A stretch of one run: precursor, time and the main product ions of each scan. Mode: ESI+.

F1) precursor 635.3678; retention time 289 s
strong (>30%): 459.3296 635.3607
medium (5-30%): 125.8367 133.0853 157.0347 167.0679 168.1166 190.1117 219.0340 231.9878 254.1154 278.1301 279.1909 290.1124 301.0996 357.2697 460.3394 461.3455 469.7562 604.2177 614.8126 620.3527

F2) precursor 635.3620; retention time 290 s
strong (>30%): 459.3335 635.3635
medium (5-30%): 133.0815 165.0338 196.1356 197.0664 256.9612 259.1277 263.9570 274.9803 299.1358 308.1593 348.7962 460.1970 460.3372 525.0242 539.0078 545.2529 550.5159 588.1175 613.3052 620.8459

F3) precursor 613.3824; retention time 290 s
strong (>30%): 383.3228 384.3246
medium (5-30%): 102.0653 124.0790 127.1098 141.0154 159.0253 161.1286 201.1594 365.3101 366.3172 401.3378 511.1906 541.3442 559.3442 577.3502 578.3643 595.3798
weak (<5%): 133.0828 299.1355 395.2228 402.3246

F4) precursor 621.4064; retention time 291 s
strong (>30%): 247.9273 539.9919 621.4056
medium (5-30%): 125.9894 164.9503 243.9337 245.9298 246.9129 248.9130 269.9326 287.9384 290.9192 311.9395 331.9430 351.9581 352.9411 393.9546 413.9648 475.9813 477.9808 541.0140 558.0024

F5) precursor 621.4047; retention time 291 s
strong (>30%): 621.4040
medium (5-30%): 229.9082 232.9142 245.9314 247.9284 267.9379 287.9397 288.9282 289.9404 290.9252 331.9474 349.9560 351.9558 455.9786 475.9795 477.9782 539.9927 557.9891
weak (<5%): 125.9878 333.9428 413.9720 513.1977

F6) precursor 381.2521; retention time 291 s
strong (>30%): 381.2556
medium (5-30%): 84.0778 85.0634 91.0368 109.0612 109.0876 121.0991 122.0255 145.0959 149.1284 198.1117 216.9553 219.0440 227.1747 243.1310 277.1777 320.0034 339.3493 343.1577 354.2022 379.1590 379.2475

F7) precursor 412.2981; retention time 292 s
strong (>30%): 410.2809 412.2931
medium (5-30%): 81.0671 85.0261 97.9897 144.0970 145.0471 145.1031 147.1183 185.2011 209.0719 255.1370 271.2227 281.1322 287.0800 320.0544 328.1920 347.6793 359.2033 367.1411 394.2198 396.2918

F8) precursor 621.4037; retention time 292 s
strong (>30%): 621.4061
medium (5-30%): 155.0970 204.9630 226.9088 245.9306 246.9164 265.9424 274.9231 285.9456 289.9362 291.9259 331.9443 351.9630 352.9366 393.9618 411.9640 413.9680 475.9757 477.9870 539.9951 558.0018
weak (<5%): 299.1528

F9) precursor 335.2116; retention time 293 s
strong (>30%): 335.2122
medium (5-30%): 237.1556 273.1371 285.1456 287.1659 313.0918 331.2023 333.1921
weak (<5%): 120.0787 122.9831 134.0550 136.1824 153.0378 153.9977 159.1180 177.1567 203.8974 214.0416 221.0046 283.8936 316.1678 325.1915

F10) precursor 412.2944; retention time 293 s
strong (>30%): 85.0270 410.2819 412.2974
medium (5-30%): 79.0517 91.0503 105.0687 114.0704 114.1211 119.0783 123.0776 127.1093 144.1037 163.1414 175.1465 185.1303 185.1969 204.1235 272.1763 339.2460 355.2543 392.4222 401.2203

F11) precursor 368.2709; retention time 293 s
strong (>30%): 368.2712
medium (5-30%): 85.0262
weak (<5%): 83.0801 86.0265 95.0801 97.0977 109.0959 119.0811 123.1128 129.0764 133.1021 134.1022 139.1060 144.0989 189.1595 205.0338 238.7992 309.1888 327.2045 329.1687 341.1289 366.2568

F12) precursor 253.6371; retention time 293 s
strong (>30%): 224.1182 233.1283
medium (5-30%): 87.0132 181.0861 186.0952 189.0292 196.1057 215.1171 235.7811
weak (<5%): 97.0860 143.0493 147.1130 149.0118 163.1103 170.0698 180.0819 182.0697 182.1058 187.0991 197.0976 203.0644 245.1323

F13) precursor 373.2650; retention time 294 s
strong (>30%): 337.2457 355.2555 373.2648
medium (5-30%): 119.0841 131.0828 133.0946 145.0976 147.1120 157.0977 159.1178 173.1264 199.1439 203.1384 207.1344 213.1614 245.1854 261.1817 319.2334 338.2487 356.2577
weak (<5%): 193.1145 247.1642

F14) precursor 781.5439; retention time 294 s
strong (>30%): 355.2546 373.2643 391.2760 392.2787
medium (5-30%): 173.1294 337.2450 338.2503 356.2589 374.2712 781.5408
weak (<5%): 159.1095 199.1439 213.1585 223.1425 227.1355 241.1517 241.1920 319.2376 357.2623 375.2717 391.2253 393.2782

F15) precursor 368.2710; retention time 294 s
strong (>30%): 368.2715
medium (5-30%): 85.0258
weak (<5%): 83.0837 86.0294 93.0660 95.0834 98.1025 123.1139 133.0983 144.0946 157.0474 163.1425 189.1602 207.1684 229.1323 253.1309 275.1176 275.1397 277.2102 299.1371 309.1953 366.2547

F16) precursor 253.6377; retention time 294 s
strong (>30%): 215.1124 224.1190 233.1238
medium (5-30%): 109.0886 125.0899 142.0692 161.1257 178.0956 187.0983 193.1009 195.1044 206.1113 210.1189 220.7510 223.9756 224.0668 224.2468 236.1372 238.1362 240.9514 242.1286 245.1071

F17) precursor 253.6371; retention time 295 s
strong (>30%): 215.1156 224.1194 233.1224
medium (5-30%): 121.0993 133.0406 133.0931 147.0740 156.0740 162.1129 176.0378 181.0858 185.1071 187.1015 196.1113 204.1063 205.1138 206.1157 211.0837 213.0821 237.1521 240.1444 242.1295

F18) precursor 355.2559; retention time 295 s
strong (>30%): 355.2581
medium (5-30%): 97.0975 107.0861 155.0753 159.1166 161.1376 165.0911 170.0875 173.1272 191.0983 199.1447 219.0602 225.1555 227.1284 228.0491 253.0944 275.1972 299.1855 311.0789 319.1317 337.2458 338.2542

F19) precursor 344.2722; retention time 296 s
strong (>30%): 85.0264 344.2724
medium (5-30%): 285.2056 342.2545
weak (<5%): 81.0677 85.0829 85.1001 86.0319 95.0112 95.0831 114.1259 115.1283 144.0978 145.0973 163.0757 171.0574 183.1695 187.1122 204.0079 286.2009 342.2221 342.2913

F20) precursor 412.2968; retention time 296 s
strong (>30%): 410.2824 412.2975
medium (5-30%): 85.0267 111.0400 124.0791 144.0996 204.1210 359.7621 367.0547 383.1053 393.2398
weak (<5%): 85.0477 91.0524 114.1255 120.0867 121.0977 179.1046 183.0554 189.1604 192.0540 214.9209 392.2342

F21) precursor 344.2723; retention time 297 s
strong (>30%): 344.2731
medium (5-30%): 85.0260 285.1977
weak (<5%): 83.9906 95.0135 95.0845 114.1215 127.1109 144.0978 165.0022 183.1686 184.1718 225.9926 229.1767 234.9967 240.2294 251.7811 297.1066 324.0190 325.2547 341.0918 342.2600

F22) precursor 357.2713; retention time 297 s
strong (>30%): 357.2698
medium (5-30%): 81.0703 85.0268 97.9697 107.0804 109.1004 133.0993 135.1162 147.1113 159.1116 161.1272 169.0852 176.1497 181.1177 187.1445 191.1405 201.1505 203.1820 215.1743 298.1576 334.0816 355.2570

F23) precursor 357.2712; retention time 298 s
strong (>30%): 357.2737
medium (5-30%): 83.0810 85.0261 96.0854 105.0697 119.0820 120.0083 133.0977 135.1151 143.0850 145.0775 147.1104 149.1262 161.1299 163.1351 176.1457 179.1058 203.1756 275.1947 292.9745 298.2605 355.2625

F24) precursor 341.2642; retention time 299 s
strong (>30%): 85.0256
medium (5-30%): 95.0109 95.0860 111.0793 114.1291 115.1298 123.0751 137.0912 140.9930 144.0971 163.0778 205.0764 241.1510 263.1288 277.2154 285.1992 316.1328 323.2642 325.2341 332.1902 339.0984 339.2398

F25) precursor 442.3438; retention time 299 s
strong (>30%): 442.3439
medium (5-30%): 85.0241 125.0815 126.8736 130.0494 136.9163 137.1311 159.0801 172.1375 197.0777 199.0919 221.1692 279.2138 284.9646 296.2158 348.9054 399.1763 400.1740 403.2437 418.0827 422.7481 440.3309

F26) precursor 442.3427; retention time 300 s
strong (>30%): 442.3437
medium (5-30%): 85.0216 107.0863 139.1083 168.1417 170.9980 178.0096 197.0970 200.0879 208.0320 229.9116 235.0294 300.0133 310.9971 317.0579 317.1961 323.2296 338.2423 338.9749 370.0068 372.0412 374.1690

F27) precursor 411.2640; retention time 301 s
strong (>30%): 411.2636
medium (5-30%): 85.0258 86.0296 99.0767 103.0231 105.0687 119.0813 121.0927 127.1121 144.0996 151.1523 163.1432 182.1048 186.1462 190.1717 203.1698 284.2382 329.0557 347.1001 369.1712 395.2050 400.4940

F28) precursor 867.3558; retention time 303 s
strong (>30%): 453.1591
medium (5-30%): 437.1889 454.1671 455.1568
weak (<5%): 207.0558 267.0857 287.0620 304.9569 358.8881 369.1158 438.1941 453.0276 457.1825 531.3002 578.1424 700.9822 767.8624 776.9639 778.9716 798.0173 812.1768 842.0234

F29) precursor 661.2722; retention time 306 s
strong (>30%): 299.1330 661.2789
medium (5-30%): 168.1043 197.0921 271.1037 272.1319 280.9523 284.1141 300.1183 327.1300 339.9884 370.8719 377.8479 419.2263 449.0417 468.7867 522.5126 528.0034 535.0046 541.2029 572.6136 658.1174

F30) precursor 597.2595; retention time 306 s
strong (>30%): 597.2628
medium (5-30%): 102.0528 124.0803 133.0795 146.0561 148.0902 162.0498 178.1049 186.0936 191.0345 209.1039 225.0961 258.0059 297.1161 311.1320 349.0083 356.9860 432.7779 529.5380 535.3429 578.4031 590.9932

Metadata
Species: Homo sapiens
Acquired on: impact
Preparation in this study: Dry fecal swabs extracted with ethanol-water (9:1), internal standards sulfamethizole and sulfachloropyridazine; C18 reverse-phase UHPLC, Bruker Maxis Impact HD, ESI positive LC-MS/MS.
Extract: ethanol-water (9:1)
Time: day 2
Clinical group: healthy
Material: feces
Method: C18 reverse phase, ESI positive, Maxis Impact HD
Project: Malawi Legume Study
